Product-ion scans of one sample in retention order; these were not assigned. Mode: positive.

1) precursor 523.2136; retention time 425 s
	69.031   65
	79.053   101
	85.027   82
	93.068   451
	93.118   57
	95.082   51
	107.085   260
	109.034   140
	111.038   53
	119.087   69
	121.102   999
	122.110   91
	131.087   55
	134.111   50
	139.111   162
	146.050   52
	149.057   134
	149.096   464
	149.184   91
	150.100   57
	151.111   83
	163.036   87
	167.106   249
	177.052   194
	179.075   60
	213.156   61
	293.134   390
	311.143   437
	312.152   78

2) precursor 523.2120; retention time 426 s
	75.043   48
	77.036   48
	79.054   57
	81.027   39
	91.054   52
	93.072   198
	107.085   82
	109.027   71
	111.083   52
	119.090   39
	121.101   999
	122.104   99
	139.111   84
	145.046   61
	149.059   145
	149.094   480
	163.044   71
	165.089   47
	167.105   242
	168.065   69
	176.125   47
	177.053   98
	178.058   76
	179.065   45
	185.118   45
	195.061   144
	217.109   43
	293.148   214
	294.150   91
	311.150   282
	312.142   110
	321.089   39
	341.133   49
	343.146   44
	452.203   42
	469.154   48

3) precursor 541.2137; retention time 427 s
	75.041   56
	79.050   32
	85.029   38
	93.069   225
	95.083   32
	97.027   41
	99.038   29
	107.084   258
	109.039   36
	111.079   60
	119.086   125
	121.101   999
	122.103   145
	127.040   83
	131.086   42
	133.105   32
	139.112   101
	145.048   119
	149.061   59
	149.095   430
	167.068   43
	167.106   449
	168.105   51
	177.056   93
	191.103   29
	195.062   88
	197.076   35
	275.121   59
	279.132   39
	293.135   192
	294.144   38
	311.149   510
	312.151   140
	329.153   37
	343.162   36
	487.221   41

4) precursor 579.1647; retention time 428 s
	163.038   999
	164.042   75
	177.055   194
	181.046   79
	195.061   34
	209.084   42
	237.061   28
	265.087   37
	307.077   86
	310.042   33
	325.092   163
	326.090   50
	502.116   29

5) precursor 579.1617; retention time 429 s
	127.041   30
	145.023   34
	163.038   999
	164.039   131
	177.053   281
	181.050   141
	195.061   30
	203.182   27
	307.075   131
	325.094   152
	326.098   60
	339.078   28

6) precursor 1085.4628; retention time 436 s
	149.094   142
	167.105   108
	169.140   115
	177.055   819
	178.055   121
	179.066   137
	195.058   165
	195.132   87
	197.081   120
	213.074   75
	293.156   55
	311.152   193
	313.165   150
	327.156   86
	329.156   233
	331.172   507
	332.189   86
	347.170   246
	350.189   63
	355.350   54
	363.188   63
	489.210   325
	490.211   159
	507.226   855
	508.224   244
	509.224   56
	525.229   999
	526.236   382
	543.244   763
	544.242   215
	545.252   61
	545.338   53
	640.430   58

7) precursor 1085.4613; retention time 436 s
	167.105   47
	177.055   654
	178.059   175
	179.073   103
	195.065   324
	195.111   59
	196.071   75
	197.080   94
	287.689   49
	311.147   343
	311.248   51
	312.142   136
	321.710   48
	329.161   265
	330.151   73
	331.174   188
	331.256   52
	332.177   105
	347.164   229
	348.160   90
	349.183   82
	453.172   64
	471.190   56
	489.202   321
	489.280   72
	490.209   47
	491.231   48
	507.225   561
	508.239   208
	509.222   48
	525.232   999
	526.230   328
	527.229   56
	543.248   495
	544.247   222
	545.243   86

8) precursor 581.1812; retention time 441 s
	135.039   31
	163.039   999
	164.043   94
	179.069   151
	180.091   23
	181.050   45
	239.092   29
	307.075   50
	325.090   152
	326.089   48

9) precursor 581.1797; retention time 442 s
	163.039   999
	164.042   98
	179.070   120
	181.046   61
	239.089   35
	307.079   41
	325.093   137

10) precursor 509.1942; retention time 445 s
	163.039   999
	164.044   104
	181.050   45
	185.117   89
	186.118   30
	307.081   33
	325.090   141
	326.094   25

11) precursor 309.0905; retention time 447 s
	83.046   33
	89.040   63
	93.069   60
	95.081   35
	117.034   66
	121.098   37
	135.047   117
	145.027   183
	147.041   68
	163.040   999
	164.042   126
	165.087   36

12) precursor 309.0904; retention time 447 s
	83.046   35
	89.038   48
	93.066   25
	109.029   20
	117.034   51
	135.044   129
	145.027   188
	147.043   30
	163.039   999
	164.043   128
	165.044   24

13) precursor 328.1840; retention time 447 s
	81.065   56
	91.048   35
	93.068   91
	95.089   39
	121.100   87
	123.113   61
	147.128   30
	167.126   32
	173.136   31
	219.139   30
	238.123   83
	239.134   35
	252.165   28
	254.142   32
	257.140   31
	268.132   291
	269.130   60
	294.191   64
	296.164   999
	297.169   175
	298.182   37
	311.182   60

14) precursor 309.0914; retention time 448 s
	83.048   33
	89.037   28
	117.035   51
	135.044   103
	136.048   25
	145.027   129
	163.039   999
	164.040   140

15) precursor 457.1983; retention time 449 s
	69.031   60
	81.068   48
	95.093   57
	97.070   50
	105.017   46
	107.088   105
	109.064   49
	109.100   101
	121.101   66
	125.097   77
	133.101   981
	134.104   158
	135.082   117
	135.127   117
	137.096   624
	138.097   44
	149.138   117
	150.133   48
	151.109   82
	163.146   60
	175.150   72
	191.143   999
	192.152   116
	193.158   181
	200.125   46
	209.156   92
	211.171   391

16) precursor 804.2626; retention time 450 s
	163.039   298
	164.043   42
	309.095   999
	310.101   163
	311.106   25
	325.101   26

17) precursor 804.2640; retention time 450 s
	163.039   341
	164.041   51
	309.095   999
	310.099   155
	311.101   22
	325.106   32

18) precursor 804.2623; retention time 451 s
	163.039   435
	164.040   66
	309.095   999
	310.099   248
	311.100   35
	325.089   30

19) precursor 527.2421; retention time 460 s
	81.074   67
	83.056   86
	97.101   57
	123.115   331
	127.036   129
	133.065   95
	135.075   74
	136.114   60
	143.054   53
	151.076   54
	151.112   99
	159.034   55
	161.059   261
	162.063   56
	169.123   960
	170.126   135
	179.070   999
	180.072   151
	180.102   72
	186.067   64
	188.124   61
	197.082   87
	301.168   52
	313.169   129
	314.155   50
	329.176   308
	330.170   96
	331.173   158
	332.185   71
	347.214   85
	384.254   54
	393.292   52
	455.196   63
	474.217   53
	491.242   97
	492.242   68

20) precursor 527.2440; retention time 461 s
	71.048   41
	81.069   68
	99.085   37
	110.027   42
	123.119   306
	125.122   54
	127.040   51
	133.071   51
	143.050   58
	145.069   44
	151.076   53
	151.111   121
	152.113   40
	161.060   242
	163.042   65
	169.121   688
	175.069   49
	179.071   999
	180.071   92
	187.125   52
	197.081   42
	234.153   39
	269.080   39
	283.162   40
	293.197   41
	313.163   78
	327.153   66
	329.175   124
	329.244   38
	330.186   64
	331.183   235
	332.186   94
	333.164   50
	347.199   45
	491.225   156
	493.248   41

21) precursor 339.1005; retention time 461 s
	95.085   52
	99.047   97
	101.020   42
	105.062   42
	125.062   52
	133.059   46
	133.097   54
	134.039   72
	135.079   44
	145.026   374
	177.053   999
	178.056   135
	179.060   55
	203.140   44
	205.116   47
	269.140   55

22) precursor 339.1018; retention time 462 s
	81.071   42
	89.035   40
	93.069   38
	97.029   56
	107.083   42
	117.038   38
	121.102   41
	123.111   77
	133.102   65
	145.028   275
	149.062   34
	177.054   999
	178.058   168
	179.056   41
	217.161   42
	231.141   36
	321.190   33

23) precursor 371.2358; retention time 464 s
	81.069   168
	93.069   226
	95.085   387
	107.086   301
	109.099   229
	111.081   154
	121.102   207
	123.080   168
	123.119   205
	133.101   185
	135.117   235
	139.073   196
	145.100   214
	147.116   290
	149.135   132
	153.093   139
	159.116   165
	161.131   145
	163.146   216
	165.092   182
	173.132   147
	175.142   155
	181.087   247
	211.148   137
	217.123   156
	245.160   133
	255.209   199
	257.158   133
	271.206   324
	289.215   226
	299.198   956
	300.205   213
	301.215   162
	317.209   999
	318.213   310
	335.217   234

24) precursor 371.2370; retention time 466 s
	93.068   199
	95.086   351
	97.063   209
	107.084   445
	109.100   220
	111.081   188
	121.099   201
	123.080   125
	123.112   126
	133.101   173
	135.114   170
	139.079   142
	145.104   141
	147.115   245
	159.113   162
	161.130   125
	163.148   198
	165.092   181
	173.133   119
	181.086   125
	189.133   156
	193.118   142
	199.142   125
	205.121   129
	209.119   133
	215.144   195
	271.201   205
	281.195   125
	289.217   185
	299.198   563
	300.202   178
	301.208   237
	317.209   999
	318.216   161
	319.222   159
	335.222   226

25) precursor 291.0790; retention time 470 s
	83.045   62
	85.049   59
	89.045   49
	117.032   91
	119.980   48
	135.045   162
	145.027   150
	147.040   75
	159.119   46
	163.037   999
	164.040   105
	173.146   44

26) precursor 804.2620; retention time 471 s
	163.037   80
	164.039   29
	233.039   21
	291.085   419
	292.087   113
	292.190   24
	293.095   29
	309.093   999
	310.101   216
	311.099   26

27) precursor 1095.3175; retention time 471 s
	163.040   46
	291.085   290
	292.092   42
	309.094   999
	309.193   50
	310.101   188
	310.178   29
	311.107   37
	617.159   54

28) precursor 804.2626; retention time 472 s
	163.038   86
	291.084   528
	292.088   38
	309.096   999
	309.256   20
	310.100   155

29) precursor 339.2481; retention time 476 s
	69.068   134
	81.070   154
	83.086   169
	93.069   154
	95.083   347
	97.099   197
	109.100   500
	111.079   315
	119.088   153
	121.101   199
	123.078   184
	123.116   260
	131.084   268
	133.102   218
	135.116   359
	145.103   213
	147.114   326
	149.138   141
	151.110   207
	159.117   219
	161.132   158
	163.112   205
	173.129   169
	175.144   198
	177.126   137
	201.128   169
	201.160   223
	203.138   141
	211.147   145
	219.141   250
	257.225   222
	267.208   184
	285.219   516
	303.229   999
	304.234   153
	321.241   148

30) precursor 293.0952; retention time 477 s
	91.052   77
	91.071   50
	119.053   184
	134.102   55
	135.040   110
	136.047   52
	145.031   98
	147.044   999
	148.041   88
	163.039   345
	164.040   93

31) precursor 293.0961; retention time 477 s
	81.071   37
	83.050   99
	85.024   32
	91.052   46
	92.061   33
	93.071   36
	107.083   40
	111.042   33
	119.050   166
	129.051   35
	135.043   32
	145.033   36
	147.043   999
	148.047   186
	155.073   33
	163.040   234
	164.040   31
	196.163   38

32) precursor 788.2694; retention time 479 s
	147.043   448
	148.052   29
	163.042   25
	291.090   82
	292.082   31
	293.101   999
	294.100   139
	295.102   48
	309.094   277
	310.091   42
	310.154   29
	325.091   26
	408.443   25

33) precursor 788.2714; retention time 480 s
	147.043   365
	163.037   108
	291.084   86
	292.084   32
	293.102   999
	294.104   297
	309.100   229
	310.090   54
	325.094   70

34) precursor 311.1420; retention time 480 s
	69.028   44
	79.053   33
	83.048   80
	93.069   71
	105.069   33
	107.082   55
	117.033   42
	119.084   42
	121.103   79
	127.044   37
	135.043   101
	145.026   96
	147.078   42
	163.039   999
	164.042   332
	164.093   37
	218.051   41

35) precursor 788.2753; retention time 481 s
	147.044   569
	148.042   65
	163.040   167
	291.092   78
	293.101   999
	294.107   306
	295.103   59
	309.091   253
	310.126   52
	417.242   32

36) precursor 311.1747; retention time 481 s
	81.070   54
	83.050   55
	93.068   86
	107.102   38
	109.130   57
	111.049   41
	117.033   103
	119.081   37
	121.105   107
	133.098   41
	135.043   54
	145.024   95
	147.045   49
	149.098   49
	151.115   48
	163.037   999
	164.039   337
	165.043   50
	171.121   71
	173.099   43
	175.206   37
	178.067   52
	189.133   56
	193.163   43
	238.165   35
	293.183   49

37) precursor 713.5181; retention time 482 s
	219.139   45
	286.230   52
	303.231   185
	304.236   74
	304.312   42
	320.225   59
	321.240   999
	322.246   205
	323.242   76
	339.254   193
	573.228   57

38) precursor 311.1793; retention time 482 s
	79.056   70
	81.072   37
	83.050   57
	85.029   65
	91.049   54
	93.068   84
	105.065   60
	107.087   53
	109.060   39
	109.125   41
	119.087   104
	121.101   80
	123.040   37
	123.076   42
	131.082   51
	135.042   43
	136.046   39
	145.027   84
	145.103   77
	146.111   42
	149.101   36
	157.097   36
	161.122   37
	163.038   999
	164.043   199
	171.121   84
	171.162   50
	182.141   39
	201.154   41
	215.145   56

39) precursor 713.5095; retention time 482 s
	285.275   44
	303.228   270
	304.232   83
	321.243   999
	322.246   240
	323.252   55
	335.213   48
	337.232   49
	339.251   248
	340.261   72

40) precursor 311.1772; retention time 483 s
	69.033   62
	81.071   46
	85.024   77
	93.072   42
	95.047   39
	105.069   70
	107.084   66
	109.100   77
	111.045   47
	119.082   136
	121.103   131
	133.099   162
	135.046   63
	145.025   74
	145.098   84
	146.103   55
	151.111   64
	161.132   43
	163.039   999
	164.042   328
	164.135   47
	167.118   58
	171.120   80
	187.144   124
	189.126   37
	191.133   58
	239.169   38
	275.161   55

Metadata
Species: Eremophila fraseri
Mass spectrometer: micrOTOF-Q II
Preparation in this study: Leaf material extracted (weight normalised), 50% acetonitrile extract, LC-MS/MS on micrOTOF-Q II, used for feature-based molecular networking.
Study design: Leaf extracts of 291 species and subspecies of the plant tribe Myoporeae, mainly Eremophila, were profiled by untargeted LC-MS/MS to build a molecular network of chemical diversity. Samples are grouped by phylogenetic clade, leaf traits, pollination, distribution and traditional use. Pooled QC samples are included.
Sample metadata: phylogenetic clade: h11; material: leaf extract; setting: eremean
Data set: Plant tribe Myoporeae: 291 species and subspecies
